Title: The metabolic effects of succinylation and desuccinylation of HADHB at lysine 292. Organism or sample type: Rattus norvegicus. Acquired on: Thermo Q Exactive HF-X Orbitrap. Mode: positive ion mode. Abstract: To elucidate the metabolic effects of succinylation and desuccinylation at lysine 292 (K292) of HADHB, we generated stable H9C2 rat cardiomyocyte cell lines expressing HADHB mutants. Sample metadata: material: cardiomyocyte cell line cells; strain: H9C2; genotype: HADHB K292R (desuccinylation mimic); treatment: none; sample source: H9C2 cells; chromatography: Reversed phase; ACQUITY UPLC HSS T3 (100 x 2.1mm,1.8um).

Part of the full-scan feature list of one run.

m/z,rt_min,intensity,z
215.9810,8.90,4.7e6,-
537.1658,8.90,1.4e6,-
173.0784,8.90,1.1e6,-
611.1828,8.90,1.1e6,-
90.0917,8.91,4.1e6,-
307.5104,8.91,3.3e6,-
620.9328,8.91,1.1e6,-
591.9814,8.92,7.8e6,-
110.0353,8.92,2.1e6,-
105.1107,8.92,1.8e6,-
108.0449,8.92,1.5e6,-
89.0034,8.92,1.4e6,-
205.0862,8.92,1.2e6,-
126.5348,8.93,2.0e6,-
296.9259,8.95,8.1e6,1
110.0048,8.95,2.0e6,-
201.9757,8.95,1.2e6,-
84.0812,8.96,7.1e6,-
109.7203,8.96,1.3e6,-
110.3219,8.96,1.2e6,-
206.0404,8.97,4.6e6,-
357.9319,8.97,2.1e6,-
346.9178,8.97,1.0e6,-
196.9798,8.99,1.5e6,-
519.1357,8.99,1.3e6,-
316.9043,8.99,1.2e6,-
151.0617,8.99,1.2e6,-
364.4795,9.00,7.1e6,1
549.9666,9.01,2.7e6,-
218.9844,9.01,2.4e6,-
110.0292,9.02,8.4e6,-
153.0406,9.03,1.7e6,-
95.0608,9.03,1.2e6,-
364.9818,9.05,2.5e6,-
194.0219,9.05,2.4e6,-
102.1155,9.05,1.8e6,-
370.9626,9.06,5.1e6,1
77.9992,9.06,4.0e6,-
188.0493,9.06,1.8e6,-
428.0365,9.06,1.3e6,-
102.5326,9.06,1.3e6,-
150.0564,9.07,3.8e6,-
199.9753,9.07,3.5e6,-
378.9575,9.07,1.9e6,-
440.0864,9.07,1.5e6,-
612.1816,9.07,1.1e6,-
138.4951,9.08,8.1e6,-
110.0113,9.08,7.0e6,-
881.7171,9.08,4.8e6,-
202.0159,9.08,3.1e6,-
332.9341,9.08,2.7e6,-
241.0019,9.08,1.9e6,-
343.4750,9.08,1.4e6,-
549.9734,9.08,1.3e6,-
109.7204,9.08,1.2e6,-
109.0276,9.08,1.2e6,-
90.0090,9.10,9.0e6,-
145.0350,9.10,5.5e6,-
181.9780,9.10,3.6e6,-
119.0254,9.10,2.8e6,-
346.9178,9.11,1.5e6,-
372.9630,9.11,1.2e6,-
110.0132,9.12,7.2e6,-
208.0697,9.12,2.8e6,-
110.0352,9.12,1.9e6,-
275.9844,9.12,1.2e6,-
316.9044,9.12,1.2e6,-
268.9987,9.12,9.1e5,-
116.5244,9.13,6.8e6,-
171.9928,9.13,2.2e6,-
408.9181,9.13,1.5e6,-
151.0155,9.13,1.0e6,-
155.0053,9.15,2.2e6,-
108.0154,9.15,1.1e6,-
129.4915,9.15,9.7e5,-
348.0693,9.15,9.2e5,-
119.5232,9.16,5.4e6,-
263.0115,9.16,2.1e6,-
123.0497,9.16,1.6e6,-
126.0219,9.16,1.3e6,-
163.0463,9.16,1.2e6,-
193.0062,9.17,2.6e6,-
235.9589,9.17,1.9e6,-
233.9600,9.17,1.6e6,-
173.0796,9.17,1.1e6,-
99.0144,9.18,8.8e6,-
166.0225,9.18,1.7e6,-
270.9335,9.18,1.3e6,-
196.0276,9.18,1.2e6,-
136.9403,9.18,1.1e6,-
115.0697,9.18,9.1e5,-
105.5203,9.20,6.0e6,-
114.5256,9.20,4.6e6,-
129.1387,9.20,2.7e6,-
213.0159,9.20,1.1e6,-
91.0073,9.20,1.0e6,-
186.0763,9.20,9.6e5,-
132.5365,9.20,8.7e5,-
84.0812,9.21,8.6e6,-
110.0292,9.21,5.9e6,-
129.9927,9.21,1.5e6,-
199.0389,9.21,1.3e6,-
357.9316,9.21,1.3e6,-
125.0353,9.21,1.0e6,-
140.0693,9.21,9.5e5,-
190.0497,9.22,2.8e6,-
238.9527,9.22,1.2e6,-
227.0600,9.23,3.6e6,-
143.0399,9.23,2.5e6,-
232.9612,9.23,2.0e6,-
107.5176,9.23,1.8e6,-
537.1658,9.23,1.3e6,-
185.0500,9.25,2.2e6,-
239.0300,9.25,1.1e6,-
322.4641,9.26,1.4e6,-
187.0167,9.27,2.5e6,-
99.0105,9.27,1.8e6,-
538.1629,9.27,1.3e6,-
186.0240,9.27,1.1e6,-
120.0808,9.27,1.1e6,-
330.0085,9.27,8.6e5,-
343.4740,9.27,8.6e5,-
371.9650,9.27,8.2e5,-
89.0033,9.28,1.1e6,-
110.0359,9.30,1.5e6,-
186.0444,9.30,8.0e5,-
252.9669,9.31,1.9e6,-
225.0316,9.31,1.1e6,-
229.0045,9.31,9.7e5,-
110.0137,9.32,4.9e6,-
163.1411,9.32,1.1e6,-
102.0383,9.33,1.1e6,-
149.0307,9.33,8.5e5,-
80.0500,9.35,9.0e6,-
115.5221,9.35,3.4e6,-
141.0143,9.35,1.7e6,-
197.0288,9.35,1.2e6,-
90.0747,9.35,7.3e5,-
165.9944,9.37,4.4e6,-
110.0064,9.37,1.1e6,-
114.9639,9.37,9.7e5,-
195.0161,9.38,7.5e5,-
270.9335,9.40,1.4e6,-
111.5412,9.40,1.3e6,-
307.0824,9.40,7.3e5,-
90.0090,9.41,6.3e6,-
85.0765,9.41,3.5e6,-
101.0713,9.41,2.2e6,-
684.2078,9.41,1.0e6,-
77.9993,9.42,3.3e6,-
191.9626,9.42,8.7e5,-
163.0471,9.42,8.6e5,-
110.0294,9.43,4.0e6,-
83.0634,9.43,1.2e6,-
104.0307,9.43,9.1e5,-
538.1629,9.43,8.3e5,-
100.0115,9.45,1.0e6,-
120.9665,9.45,8.8e5,-
170.9611,9.45,8.3e5,-
292.2343,9.46,9.9e5,-
132.0656,9.46,9.3e5,-
113.5185,9.46,8.1e5,-
149.0162,9.47,9.6e5,-
241.0499,9.47,9.3e5,-
172.1697,9.47,9.0e5,-
149.0306,9.47,7.8e5,-
109.9791,9.49,9.8e5,-
186.0240,9.49,8.2e5,-
109.0453,9.49,7.9e5,-
173.0010,9.49,7.8e5,-
155.9679,9.50,1.5e6,-
97.5341,9.50,9.5e5,-
106.0502,9.50,8.4e5,-
202.9694,9.50,7.9e5,-
201.0889,9.50,7.4e5,-
175.0963,9.50,7.3e5,-
111.0253,9.51,9.1e5,-
129.0662,9.53,8.5e5,-
130.1592,9.53,7.6e5,-
127.0340,9.55,1.3e6,-
519.1357,9.56,1.7e6,-
133.1016,9.56,9.2e5,-
82.0229,9.56,9.1e5,-
163.0472,9.56,8.9e5,-
519.1421,9.57,1.5e6,-
149.0306,9.57,8.6e5,-
90.0748,9.57,7.5e5,-
292.2345,9.57,7.4e5,-
83.0634,9.58,1.2e6,-
191.9626,9.58,7.7e5,-
151.0158,9.58,7.4e5,-
263.0114,9.58,7.4e5,-
429.0886,9.60,1.0e6,-
186.0441,9.60,7.9e5,-
277.9716,9.60,7.6e5,-
165.0912,9.61,9.7e5,-
252.9971,9.61,8.5e5,-
114.9677,9.62,1.2e6,-
462.1455,9.62,9.1e5,-
147.0805,9.62,8.0e5,-
612.1816,9.64,1.1e6,-
90.0090,9.65,3.6e6,-
195.1379,9.66,8.5e5,-
83.0862,9.66,7.8e5,-
196.9842,9.69,2.7e6,-
202.9693,9.69,9.0e5,-
186.0444,9.70,8.1e5,-
92.5039,9.70,7.6e5,-
121.0238,9.71,8.2e5,-
149.0597,9.75,7.2e5,-
218.0605,9.76,8.0e5,-
99.0559,9.77,8.5e5,-
170.9850,9.77,8.0e5,-
120.9663,9.79,8.8e5,-
81.0535,9.79,7.7e5,-
85.0511,9.82,7.6e5,-
239.1626,9.84,9.0e5,-
213.1852,9.84,7.6e5,-
538.1629,9.86,9.3e5,-
113.0713,9.86,7.9e5,-
229.9070,9.87,8.8e5,-
88.0794,9.87,7.3e5,-
217.0479,9.91,7.6e5,-
462.1469,9.93,7.4e5,-
